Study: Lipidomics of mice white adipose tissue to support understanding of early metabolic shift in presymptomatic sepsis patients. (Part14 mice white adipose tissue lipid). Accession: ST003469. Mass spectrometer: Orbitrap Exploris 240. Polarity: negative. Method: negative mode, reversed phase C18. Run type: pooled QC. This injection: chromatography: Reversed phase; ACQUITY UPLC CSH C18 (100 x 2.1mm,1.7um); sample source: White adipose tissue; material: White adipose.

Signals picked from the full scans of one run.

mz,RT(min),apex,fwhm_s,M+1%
858.087,5.07,1.2e6,10,74
848.057,5.07,1.2e6,7,69
939.161,5.11,6.1e5,5,94
1007.149,5.11,4.9e5,5,84
1028.050,5.11,3.3e5,5,69
929.968,5.12,8.6e5,5,52
917.097,5.12,7.5e5,5,78
927.970,5.12,6.6e5,5,72
849.111,5.13,3.1e6,5,74
893.155,5.13,2.4e6,6,86
839.083,5.13,6.1e5,5,68
937.999,5.13,5.9e5,5,76
922.079,5.13,5.0e5,7,69
1067.115,5.13,5.0e5,7,94
731.066,5.13,4.7e5,5,50
920.079,5.13,4.4e5,5,74
666.450,5.14,2.7e6,6,41
817.157,5.14,2.6e6,5,79
999.130,5.14,2.1e6,5,90
727.111,5.14,1.3e6,6,-
669.120,5.14,1.2e6,11,62
989.099,5.14,4.5e5,6,92
863.072,5.14,4.5e5,6,75
1079.985,5.14,4.1e5,6,82
759.171,5.14,4.1e5,10,64
745.118,5.15,2.0e6,7,75
1088.015,5.15,3.8e5,6,91
704.026,5.16,3.2e6,8,-
706.023,5.16,3.1e6,8,-
728.109,5.16,2.0e6,8,69
788.074,5.16,1.8e6,5,63
738.135,5.16,1.3e6,7,63
708.021,5.16,1.2e6,8,39
798.102,5.16,1.1e6,5,64
667.135,5.16,1.0e6,8,-
655.065,5.16,9.0e5,8,-
780.043,5.16,8.2e5,5,48
764.037,5.16,7.4e5,7,47
656.066,5.16,6.2e5,8,-
695.995,5.16,5.9e5,8,-
311.169,5.16,5.0e5,31,25
662.084,5.16,5.0e5,7,59
657.065,5.16,4.6e5,8,52
716.052,5.17,3.7e6,8,-
653.180,5.17,2.2e6,5,53
769.146,5.17,1.1e6,5,70
689.156,5.17,7.9e5,5,65
778.044,5.17,6.6e5,5,67
792.074,5.17,6.4e5,5,46
609.136,5.17,4.8e5,5,51
767.172,5.17,4.8e5,6,53
716.175,5.17,4.8e5,5,58
699.185,5.17,4.3e5,5,61
712.059,5.17,3.7e5,8,73
461.116,5.18,1.8e6,8,44
507.121,5.18,5.7e5,9,43
623.168,5.18,5.5e5,6,48
774.066,5.18,4.7e5,7,67
579.161,5.19,1.1e6,5,49
924.052,5.19,1.0e6,6,81
668.136,5.19,6.3e5,8,-
799.141,5.19,5.8e5,20,76
533.155,5.19,5.0e5,5,43
740.134,5.19,4.9e5,7,37
766.034,5.19,4.6e5,8,56
808.036,5.19,4.4e5,12,67
219.845,5.19,3.9e5,16,-
715.055,5.20,3.2e6,8,-
717.053,5.20,1.8e6,8,54
726.082,5.20,1.8e6,7,28
705.026,5.20,1.7e6,8,-
707.024,5.20,1.4e6,8,-
914.009,5.20,1.1e6,5,65
934.082,5.20,8.4e5,7,87
818.066,5.20,6.9e5,8,59
325.184,5.20,4.9e5,47,-
905.978,5.20,4.6e5,6,-
693.998,5.20,4.1e5,8,-
860.064,5.20,3.7e5,3,-
949.163,5.21,5.3e5,7,76
860.132,5.21,4.1e5,9,-
996.096,5.23,9.8e5,5,86
881.518,5.23,6.8e5,6,50
977.170,5.23,6.3e5,5,84
871.143,5.23,4.7e5,6,73
1006.124,5.23,4.2e5,5,95
932.105,5.23,3.9e5,12,76
206.973,5.24,1.4e6,19,-
829.117,5.26,6.3e5,3,79
848.041,5.26,5.4e5,3,65
851.040,5.26,3.4e5,4,-
716.466,5.27,1.7e6,6,46
840.008,5.27,1.2e6,3,56
755.114,5.27,1.1e6,3,52
838.012,5.27,1.0e6,4,72
595.100,5.27,7.9e5,6,59
774.037,5.27,6.4e5,3,52
784.067,5.27,4.7e5,3,-
780.518,5.28,4.5e5,8,-
819.137,5.28,3.4e5,3,-
866.006,5.29,1.0e6,7,-
803.121,5.29,6.7e5,7,-
876.037,5.30,1.1e6,7,-
831.112,5.30,9.8e5,10,77
893.011,5.30,8.6e5,7,-
843.063,5.30,5.1e5,8,-
372.901,5.30,3.7e5,2,-
653.087,5.31,3.6e6,6,-
833.034,5.31,1.8e6,7,-
835.031,5.31,1.4e6,8,69
745.207,5.31,1.3e6,6,-
849.111,5.31,1.0e6,6,-
816.144,5.31,9.6e5,8,-
802.122,5.31,6.6e5,8,-
957.049,5.31,4.8e5,6,-
902.035,5.31,4.2e5,6,-
811.128,5.32,3.4e6,6,54
745.068,5.32,2.9e6,3,-
203.087,5.32,2.3e6,6,-
655.087,5.32,2.0e6,5,43
793.140,5.32,1.7e6,6,43
850.112,5.32,9.1e5,4,-
203.074,5.32,6.8e5,7,-
867.008,5.32,6.6e5,7,-
745.251,5.32,6.4e5,6,-
827.094,5.32,6.2e5,5,71
938.040,5.32,5.9e5,6,-
928.011,5.32,5.7e5,6,-
879.114,5.32,3.8e5,6,-
654.087,5.33,2.8e6,6,-
884.026,5.33,1.1e6,6,-
874.998,5.33,8.9e5,7,-
891.008,5.33,8.4e5,7,75
877.038,5.33,8.2e5,8,-
894.009,5.33,6.3e5,6,-
804.121,5.33,5.7e5,3,-
201.071,5.33,5.1e5,8,-
593.124,5.33,4.5e5,10,-
227.493,5.33,4.2e5,6,-
834.038,5.34,1.3e6,7,-
828.152,5.34,5.0e5,7,76
835.111,5.34,3.3e5,7,-
815.140,5.35,1.3e6,7,-
780.070,5.35,3.5e5,8,-
930.012,5.36,4.4e5,3,-
745.550,5.38,5.1e5,6,-
799.140,5.39,5.6e5,6,-
810.035,5.39,5.4e5,15,59
905.126,5.40,5.3e5,7,81
924.057,5.41,1.3e6,6,76
934.080,5.41,7.0e5,5,88
820.069,5.41,5.9e5,11,-
848.544,5.41,5.7e5,6,51
808.037,5.41,4.7e5,5,-
871.143,5.42,3.7e5,6,84
729.178,5.43,3.2e6,14,68
814.040,5.43,2.0e6,8,-
655.066,5.43,1.4e6,5,64
1023.016,5.43,7.7e5,7,-
727.107,5.43,6.6e5,6,-
728.108,5.43,5.8e5,6,72
1430.272,5.43,5.4e5,6,83
828.060,5.43,4.8e5,7,36
929.132,5.44,2.9e6,6,79
825.069,5.44,2.7e6,8,83
1020.018,5.44,2.5e6,7,73
816.037,5.44,1.1e6,8,-
1012.125,5.44,6.4e5,7,64
835.165,5.44,5.5e5,6,65
949.160,5.44,5.4e5,6,76
857.182,5.44,4.3e5,8,65
985.050,5.44,4.0e5,6,73
954.212,5.44,3.7e5,5,92
830.102,5.44,3.6e5,9,-
953.210,5.44,3.6e5,5,-
952.143,5.44,3.6e5,6,-
1419.377,5.44,3.6e5,5,120
315.075,5.44,3.6e5,12,-
983.050,5.44,3.5e5,7,74
875.146,5.45,3.5e6,5,78
1007.148,5.45,2.6e6,7,89
939.160,5.45,2.3e6,5,91
817.165,5.45,1.1e6,6,67
298.047,5.45,7.9e5,5,-
224.028,5.45,7.3e5,6,-
785.180,5.45,7.2e5,7,63
299.043,5.45,5.8e5,5,-
445.084,5.45,5.4e5,8,46
856.180,5.45,4.4e5,6,-
872.053,5.45,3.6e5,7,53
863.160,5.45,3.4e5,7,86
842.128,5.46,3.2e6,6,64
1030.047,5.46,2.7e6,7,58
956.153,5.46,2.4e6,6,81
1028.049,5.46,2.4e6,7,98
1018.020,5.46,2.1e6,7,72
849.111,5.46,2.0e6,5,71
371.066,5.46,1.6e6,6,31
741.213,5.46,1.3e6,5,62
1438.303,5.46,1.1e6,6,124
815.040,5.46,1.1e6,8,-
1448.331,5.46,8.2e5,6,110
225.025,5.46,5.3e5,5,-
793.172,5.46,4.8e5,6,81
704.466,5.46,4.5e5,5,47
846.153,5.46,3.9e5,8,-
821.117,5.46,3.8e5,4,-
544.458,5.46,3.5e5,5,-
812.041,5.47,1.5e6,8,-
1038.078,5.47,9.6e5,8,75
817.037,5.47,5.3e5,8,-
1024.015,5.47,4.4e5,7,-
821.069,5.47,3.9e5,12,-
848.150,5.47,3.5e5,7,38
882.052,5.48,7.2e5,5,77
809.038,5.50,3.6e5,8,-
800.142,5.50,3.5e5,16,-
818.068,5.53,4.7e5,6,72
953.122,5.56,2.0e6,7,90
895.087,5.56,1.0e6,13,-
876.038,5.56,8.1e5,7,81
1487.286,5.57,1.9e6,5,140
873.998,5.57,1.4e6,6,42
671.099,5.57,1.3e6,6,62
815.139,5.57,1.0e6,6,70
864.108,5.57,5.7e5,6,26
891.009,5.57,5.4e5,6,58
655.089,5.57,4.7e5,5,-
901.039,5.57,4.2e5,7,-
1381.224,5.57,3.4e5,4,65
903.035,5.57,3.3e5,7,43
653.087,5.58,9.8e5,5,-
654.087,5.58,6.8e5,5,-
928.013,5.58,5.1e5,6,74
938.041,5.58,4.5e5,6,79
925.505,5.58,3.6e5,5,56
811.128,5.59,1.3e6,5,52
833.035,5.59,1.2e6,6,-
831.112,5.59,5.5e5,6,-
745.067,5.59,4.6e5,4,-
802.125,5.59,3.6e5,7,-
872.999,5.60,2.4e6,7,-
863.107,5.60,1.4e6,7,-
834.037,5.60,1.0e6,6,-
835.033,5.60,9.9e5,6,57
866.008,5.60,4.6e5,6,75
818.142,5.60,3.6e5,6,-
939.161,5.62,4.0e5,10,-
819.137,5.65,4.6e5,8,72
886.056,5.66,7.8e5,17,-
896.085,5.66,7.3e5,12,54
219.845,5.66,3.8e5,22,-
906.117,5.66,3.4e5,9,69
692.466,5.67,2.6e6,7,40
884.054,5.67,1.3e6,15,-
774.529,5.67,9.2e5,17,48
999.133,5.67,4.3e5,8,80
953.209,5.67,3.7e5,5,83
1020.018,5.69,3.5e6,8,71
1007.148,5.69,3.3e6,8,87
1018.020,5.69,2.8e6,8,80
206.973,5.69,1.3e6,34,-
1055.129,5.69,6.7e5,6,69
966.157,5.69,4.1e5,6,81
965.156,5.69,4.0e5,6,-
956.154,5.70,2.7e6,6,80
849.111,5.70,2.2e6,6,71
899.151,5.70,1.0e6,8,37
983.051,5.70,7.3e5,6,78
1066.026,5.70,5.3e5,6,77
210.950,5.70,3.6e5,21,-
1026.061,5.70,3.4e5,6,90
1038.078,5.71,3.3e6,6,88
929.132,5.71,2.2e6,9,88
822.117,5.71,6.2e5,6,-
1064.026,5.71,4.8e5,6,88
878.145,5.71,4.5e5,6,-
1070.108,5.71,3.3e5,8,80
1015.083,5.72,6.0e5,6,58
1014.086,5.72,5.3e5,6,-
1013.086,5.74,5.1e5,6,-
883.534,5.75,2.7e6,6,53
874.560,5.75,5.3e5,12,54
830.981,5.75,3.4e5,7,-
857.131,5.76,2.5e6,5,64
801.120,5.76,4.5e5,6,82
808.137,5.76,4.1e5,4,-
807.137,5.76,3.9e5,3,-
848.040,5.78,2.7e6,6,71
838.011,5.78,2.5e6,6,61
779.116,5.78,1.7e6,6,75
870.001,5.78,1.7e6,6,63
868.003,5.78,1.5e6,6,77
859.113,5.78,1.5e6,6,76
894.085,5.78,1.5e6,5,-
893.089,5.78,1.3e6,6,-
858.069,5.78,1.2e6,5,34
793.136,5.78,8.6e5,5,32
885.054,5.78,8.2e5,14,-
653.088,5.78,5.1e5,5,51
760.492,5.78,3.8e5,6,53
983.125,5.78,3.5e5,16,-
873.159,5.79,1.4e6,29,-
824.544,5.79,9.5e5,7,52
937.998,5.79,9.1e5,6,75
853.136,5.79,8.8e5,5,84
883.060,5.79,7.1e5,12,-
829.980,5.79,6.9e5,6,-
919.076,5.79,6.7e5,5,74
948.025,5.79,5.6e5,6,85
827.982,5.79,4.8e5,7,62
669.119,5.79,4.5e5,6,49
927.969,5.79,4.2e5,6,86
917.097,5.79,3.5e5,5,79
747.116,5.80,2.3e6,4,50
727.107,5.80,2.0e6,5,67
655.067,5.80,1.7e6,5,54
944.020,5.80,1.1e6,6,89
855.133,5.80,9.8e5,5,59
979.129,5.80,9.1e5,5,79
929.967,5.80,5.8e5,6,72
988.029,5.80,5.7e5,6,63
922.076,5.80,4.9e5,6,59
831.978,5.80,3.6e5,7,68
951.138,5.80,3.5e5,6,-
952.051,5.81,1.5e6,5,81
942.023,5.81,8.4e5,6,92
880.153,5.81,7.7e5,6,63
962.081,5.81,6.7e5,5,80
979.997,5.81,4.8e5,5,55
806.533,5.81,4.5e5,7,45
984.051,5.84,6.7e5,6,-
952.140,5.84,5.0e5,10,-
1052.129,5.84,3.6e5,6,-
965.081,5.85,4.6e5,8,83
595.100,5.85,3.4e5,8,59
985.050,5.86,8.3e5,6,68
731.064,5.86,6.7e5,5,57
965.156,5.86,6.4e5,7,95
1026.061,5.86,4.9e5,6,88
956.152,5.87,3.7e6,7,88
849.111,5.87,3.3e6,6,82
875.147,5.87,2.1e6,8,-
876.146,5.87,2.1e6,6,80
821.114,5.87,1.1e6,6,77
983.051,5.87,7.7e5,7,-
1055.129,5.87,4.7e5,6,84
1064.027,5.87,4.3e5,6,73
1055.995,5.87,3.8e5,8,87
1017.025,5.87,3.7e5,7,-
249.978,5.87,3.7e5,44,-
1016.025,5.87,3.5e5,7,-
1053.132,5.87,3.3e5,8,106
1043.018,5.88,4.0e5,6,81
680.466,5.89,6.2e5,6,41
733.064,5.89,3.9e5,6,45
235.926,5.91,3.6e5,46,-
778.045,5.92,2.9e6,6,68
782.041,5.92,1.4e6,5,38
770.013,5.92,1.2e6,5,52
768.015,5.92,7.0e5,5,63
741.154,5.92,4.2e5,5,53
788.073,5.93,2.9e6,5,58
798.102,5.93,1.3e6,5,70
894.087,5.93,1.0e6,7,-
882.058,5.93,9.6e5,5,-
896.086,5.93,4.9e5,5,52
733.550,5.93,4.2e5,8,36
893.090,5.94,9.4e5,4,-
902.112,5.94,7.2e5,7,79
944.157,5.94,4.2e5,7,49
916.008,5.98,3.8e5,8,-
671.099,5.99,2.2e6,7,64
653.087,5.99,8.6e5,6,59
831.112,5.99,6.8e5,8,75
811.128,6.00,9.2e5,6,68
816.142,6.00,7.4e5,7,-
790.241,6.00,4.8e5,4,-
815.140,6.01,8.1e5,7,-
833.034,6.01,7.2e5,7,61
802.123,6.01,6.7e5,10,-
905.977,6.01,5.8e5,8,71
905.112,6.01,5.5e5,9,60
903.980,6.01,4.2e5,8,88
873.099,6.01,4.1e5,6,-
888.061,6.03,3.4e6,8,84
891.010,6.03,7.6e5,8,56
866.008,6.03,7.0e5,7,71
833.110,6.03,6.2e5,8,46
876.041,6.03,6.1e5,8,82
929.018,6.03,4.1e5,7,94
928.015,6.03,4.0e5,7,-
826.062,6.03,3.8e5,7,-
800.544,6.04,1.3e6,10,42
907.975,6.05,3.8e5,7,53
1079.984,6.06,4.9e5,5,89
958.114,6.06,4.1e5,3,-
1077.986,6.06,3.7e5,5,89
1089.017,6.07,5.4e5,4,94
1088.015,6.07,4.4e5,4,-
